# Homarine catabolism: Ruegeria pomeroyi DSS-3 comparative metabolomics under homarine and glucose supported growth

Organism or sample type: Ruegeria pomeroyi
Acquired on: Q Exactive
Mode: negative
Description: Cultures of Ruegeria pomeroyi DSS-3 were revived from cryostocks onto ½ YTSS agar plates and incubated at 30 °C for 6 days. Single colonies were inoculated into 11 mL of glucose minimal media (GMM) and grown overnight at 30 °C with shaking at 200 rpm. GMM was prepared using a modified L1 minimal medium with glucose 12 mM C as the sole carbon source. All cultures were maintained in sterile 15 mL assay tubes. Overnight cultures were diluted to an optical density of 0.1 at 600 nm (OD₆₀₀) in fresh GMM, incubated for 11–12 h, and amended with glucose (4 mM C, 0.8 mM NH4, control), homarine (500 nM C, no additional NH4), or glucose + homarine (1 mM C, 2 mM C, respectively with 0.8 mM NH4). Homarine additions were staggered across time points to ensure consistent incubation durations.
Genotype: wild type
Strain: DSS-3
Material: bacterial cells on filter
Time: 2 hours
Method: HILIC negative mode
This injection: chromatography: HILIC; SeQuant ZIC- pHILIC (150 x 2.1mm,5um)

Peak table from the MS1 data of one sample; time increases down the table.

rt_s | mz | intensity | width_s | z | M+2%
584 | 325.0550 | 5.0e4 | 8 | - | -
584 | 227.1037 | 4.8e4 | 11 | - | -
584 | 187.0188 | 4.0e4 | 8 | - | -
584 | 99.9690 | 3.9e4 | 6 | - | -
584 | 330.1658 | 3.6e4 | 18 | - | -
585 | 312.9086 | 4.3e5 | 20 | 1 | 46
585 | 311.9123 | 1.1e5 | 17 | - | -
585 | 281.0912 | 7.5e4 | 10 | - | -
585 | 824.1135 | 5.7e4 | 25 | 1 | -
585 | 303.0730 | 5.0e4 | 12 | - | -
585 | 128.8911 | 4.3e4 | 11 | - | -
585 | 246.1109 | 3.9e4 | 7 | - | -
586 | 207.0295 | 1.4e5 | 9 | - | -
586 | 201.0769 | 5.5e4 | 20 | - | -
586 | 163.0393 | 4.7e4 | 11 | - | -
586 | 67.0289 | 3.8e4 | 11 | - | -
586 | 107.0371 | 3.7e4 | 24 | - | -
587 | 132.8668 | 3.2e5 | 85 | - | -
587 | 136.8621 | 9.2e4 | 83 | - | -
587 | 173.0819 | 7.5e4 | 17 | - | -
587 | 110.8979 | 7.0e4 | 64 | - | -
587 | 335.9025 | 4.9e4 | 9 | - | -
587 | 227.0228 | 4.7e4 | 15 | - | -
589 | 128.9982 | 1.8e5 | 17 | - | -
589 | 130.9952 | 1.2e5 | 18 | - | -
589 | 150.8858 | 5.0e4 | 14 | - | -
589 | 164.0345 | 4.1e4 | 6 | - | -
590 | 175.0606 | 2.8e5 | 15 | - | -
590 | 134.8640 | 2.1e5 | 84 | - | -
590 | 160.0608 | 1.4e5 | 7 | - | -
590 | 212.9281 | 1.3e5 | 16 | - | -
590 | 223.0287 | 1.2e5 | 10 | - | -
590 | 225.0257 | 1.1e5 | 12 | - | -
590 | 217.0294 | 5.6e4 | 10 | - | -
590 | 152.8829 | 5.1e4 | 17 | - | -
590 | 273.1013 | 4.4e4 | 9 | - | -
590 | 165.0400 | 4.3e4 | 16 | - | -
591 | 167.8360 | 3.5e5 | 14 | - | -
591 | 171.8308 | 2.2e5 | 14 | - | -
591 | 215.0324 | 1.6e5 | 9 | - | -
591 | 277.0930 | 1.6e5 | 13 | - | -
591 | 242.1034 | 7.0e4 | 10 | - | -
591 | 74.9607 | 6.2e4 | 9 | - | -
592 | 201.0001 | 3.1e5 | 8 | - | -
592 | 254.0320 | 9.6e4 | 9 | - | -
592 | 199.0044 | 8.4e4 | 8 | - | -
592 | 172.8296 | 8.1e4 | 10 | - | -
592 | 330.1309 | 5.3e4 | 7 | - | -
593 | 93.0134 | 8.1e4 | 8 | - | -
593 | 173.8280 | 7.5e4 | 13 | - | -
593 | 227.2015 | 4.7e4 | 19 | - | -
594 | 169.8332 | 3.8e5 | 18 | - | -
594 | 170.8325 | 1.5e5 | 9 | - | -
594 | 168.8355 | 9.8e4 | 7 | - | -
594 | 290.9060 | 4.6e4 | 14 | - | -
594 | 288.9090 | 4.1e5 | 15 | - | -
594 | 364.8894 | 2.4e5 | 5 | - | -
594 | 287.9117 | 1.9e5 | 6 | - | -
594 | 61.0167 | 1.3e5 | 12 | - | -
594 | 366.8866 | 1.1e5 | 6 | - | -
594 | 268.9016 | 1.0e5 | 8 | - | -
594 | 411.5533 | 8.9e4 | 20 | - | -
594 | 289.9088 | 8.5e4 | 7 | - | -
594 | 270.8988 | 4.1e4 | 5 | - | -
595 | 98.9479 | 3.0e5 | 242 | - | -
595 | 230.9164 | 8.2e4 | 7 | - | -
595 | 346.8790 | 6.9e4 | 9 | - | -
595 | 135.0666 | 6.7e4 | 11 | - | -
595 | 246.0466 | 5.8e4 | 13 | - | -
595 | 179.0558 | 5.4e4 | 15 | - | -
595 | 96.0555 | 5.2e4 | 12 | - | -
595 | 168.0494 | 3.9e4 | 29 | - | -
597 | 80.9640 | 4.0e5 | 20 | - | -
597 | 138.9696 | 6.1e4 | 31 | - | -
597 | 138.0299 | 4.4e4 | 8 | - | -
597 | 202.0727 | 4.2e4 | 5 | - | -
597 | 156.9542 | 4.2e4 | 7 | - | -
598 | 216.0885 | 5.5e4 | 12 | - | -
598 | 116.0243 | 4.2e4 | 14 | - | -
598 | 110.0429 | 3.9e4 | 8 | - | -
599 | 162.9593 | 5.2e4 | 21 | - | -
600 | 78.9177 | 7.5e4 | 100 | - | -
600 | 225.0892 | 5.3e4 | 11 | - | -
600 | 69.0082 | 4.9e4 | 11 | - | -
601 | 141.0660 | 2.0e5 | 12 | - | -
601 | 87.0188 | 5.1e4 | 14 | - | -
602 | 305.0881 | 4.6e4 | 7 | - | -
603 | 61.0166 | 1.3e5 | 7 | - | -
604 | 156.9804 | 9.8e4 | 8 | - | -
604 | 140.9851 | 6.2e4 | 13 | - | -
606 | 85.0283 | 9.5e4 | 27 | - | -
606 | 167.0569 | 7.0e4 | 60 | - | -
606 | 218.9631 | 6.0e4 | 64 | - | -
606 | 61.0364 | 4.8e4 | 11 | - | -
607 | 129.0183 | 2.1e5 | 19 | - | -
607 | 116.9274 | 1.2e5 | 28 | - | -
607 | 63.9995 | 6.4e4 | 48 | - | -
607 | 96.0555 | 4.8e4 | 11 | - | -
607 | 211.9309 | 3.7e4 | 10 | - | -
607 | 94.0286 | 3.7e4 | 18 | - | -
